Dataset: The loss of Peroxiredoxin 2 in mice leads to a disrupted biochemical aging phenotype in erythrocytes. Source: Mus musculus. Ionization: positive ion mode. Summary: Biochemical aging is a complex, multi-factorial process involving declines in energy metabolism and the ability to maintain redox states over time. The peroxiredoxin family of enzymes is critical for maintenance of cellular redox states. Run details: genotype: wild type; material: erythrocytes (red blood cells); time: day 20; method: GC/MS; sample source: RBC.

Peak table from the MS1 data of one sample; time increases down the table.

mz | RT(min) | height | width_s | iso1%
223.2 | 3.02 | 6.6e4 | 2 | -
251.3 | 3.02 | 1.3e5 | 1 | -
204.7 | 3.02 | 7.5e4 | 2 | -
226.0 | 3.03 | 1.9e5 | 2 | -
232.0 | 3.03 | 7.9e4 | 2 | -
282.1 | 3.05 | 7.6e4 | 10 | -
216.8 | 3.05 | 1.8e5 | 1 | -
215.2 | 3.05 | 1.3e5 | 1 | -
160.5 | 3.05 | 1.1e5 | 1 | -
202.2 | 3.05 | 6.8e4 | 2 | -
216.0 | 3.05 | 1.7e5 | 1 | -
202.9 | 3.05 | 1.3e5 | 1 | -
241.5 | 3.08 | 1.1e5 | 3 | -
177.2 | 3.09 | 7.6e4 | 3 | -
209.1 | 3.10 | 9.3e4 | 7 | -
206.2 | 3.10 | 8.2e4 | 4 | -
255.3 | 3.10 | 6.2e4 | 2 | -
166.0 | 3.11 | 2.0e5 | 1 | 14
159.2 | 3.11 | 1.3e5 | 2 | -
118.1 | 3.11 | 7.0e4 | 2 | -
132.1 | 3.11 | 2.1e5 | 2 | -
128.4 | 3.11 | 9.3e4 | 2 | -
129.1 | 3.12 | 2.3e5 | 2 | -
128.1 | 3.12 | 1.5e5 | 2 | -
142.2 | 3.12 | 1.2e5 | 1 | -
241.1 | 3.12 | 6.6e4 | 3 | -
184.9 | 3.13 | 1.2e5 | 3 | -
152.2 | 3.14 | 1.8e5 | 1 | -
150.0 | 3.14 | 1.2e5 | 1 | -
121.1 | 3.15 | 9.4e4 | 2 | -
96.2 | 3.15 | 8.2e4 | 2 | -
241.5 | 3.15 | 6.9e4 | 2 | -
221.1 | 3.16 | 8.4e4 | 2 | -
96.0 | 3.17 | 1.3e5 | 1 | -
116.6 | 3.17 | 1.2e5 | 2 | -
114.9 | 3.18 | 2.2e5 | 2 | -
92.6 | 3.18 | 1.9e5 | 2 | -
137.0 | 3.18 | 1.6e5 | 1 | -
51.1 | 3.18 | 1.5e5 | 2 | -
81.2 | 3.18 | 1.1e5 | 1 | -
136.1 | 3.18 | 7.6e4 | 1 | -
145.6 | 3.18 | 2.6e5 | 2 | -
117.1 | 3.18 | 2.5e5 | 1 | -
67.0 | 3.18 | 2.2e5 | 2 | -
79.0 | 3.18 | 1.9e5 | 2 | -
65.1 | 3.18 | 1.9e5 | 1 | -
151.1 | 3.18 | 1.7e5 | 1 | -
151.7 | 3.18 | 1.5e5 | 2 | -
139.1 | 3.18 | 1.2e5 | 1 | -
183.4 | 3.18 | 1.1e5 | 2 | -
94.1 | 3.18 | 1.1e5 | 1 | -
101.9 | 3.18 | 6.6e4 | 2 | -
107.0 | 3.18 | 6.3e4 | 1 | -
88.3 | 3.19 | 1.5e5 | 1 | -
54.2 | 3.19 | 1.1e5 | 2 | -
95.0 | 3.19 | 9.6e4 | 2 | -
60.1 | 3.19 | 1.7e5 | 2 | -
122.1 | 3.19 | 6.8e4 | 3 | -
176.3 | 3.20 | 6.6e4 | 5 | -
81.0 | 3.20 | 6.0e4 | 2 | -
78.2 | 3.20 | 1.1e5 | 2 | -
118.1 | 3.20 | 9.2e4 | 1 | -
99.7 | 3.21 | 1.9e5 | 2 | -
93.4 | 3.22 | 6.6e4 | 1 | -
193.9 | 3.23 | 1.1e5 | 3 | -
267.1 | 3.23 | 6.4e4 | 5 | -
206.2 | 3.23 | 8.4e4 | 3 | -
175.3 | 3.23 | 6.5e4 | 1 | -
145.3 | 3.23 | 6.1e4 | 1 | -
280.6 | 3.24 | 1.1e5 | 5 | -
65.7 | 3.24 | 9.1e4 | 2 | -
170.4 | 3.24 | 6.2e4 | 2 | -
206.6 | 3.25 | 2.0e5 | 2 | -
96.2 | 3.25 | 1.1e5 | 1 | -
283.2 | 3.25 | 7.5e4 | 1 | -
146.4 | 3.26 | 2.3e5 | 2 | -
97.1 | 3.26 | 2.0e5 | 1 | -
112.1 | 3.26 | 6.0e4 | 1 | -
132.4 | 3.27 | 7.2e4 | 3 | -
150.1 | 3.28 | 6.9e4 | 2 | -
126.0 | 3.28 | 6.5e4 | 2 | -
153.1 | 3.29 | 1.9e5 | 1 | -
93.0 | 3.29 | 1.8e5 | 2 | -
143.9 | 3.29 | 1.1e5 | 1 | -
187.1 | 3.29 | 7.6e4 | 2 | -
114.3 | 3.29 | 6.8e4 | 2 | -
117.2 | 3.29 | 1.3e5 | 2 | -
158.1 | 3.29 | 9.6e4 | 1 | -
61.1 | 3.29 | 9.2e4 | 2 | -
130.3 | 3.29 | 6.9e4 | 2 | -
116.1 | 3.30 | 1.6e5 | 2 | -
68.2 | 3.30 | 1.2e5 | 2 | -
142.9 | 3.30 | 1.0e5 | 1 | -
128.1 | 3.30 | 8.3e4 | 1 | -
115.1 | 3.30 | 1.4e5 | 2 | -
145.2 | 3.30 | 1.4e5 | 1 | -
54.2 | 3.30 | 1.0e5 | 2 | -
63.1 | 3.30 | 7.5e4 | 2 | -
103.2 | 3.30 | 7.2e4 | 2 | -
52.1 | 3.30 | 6.1e4 | 2 | -
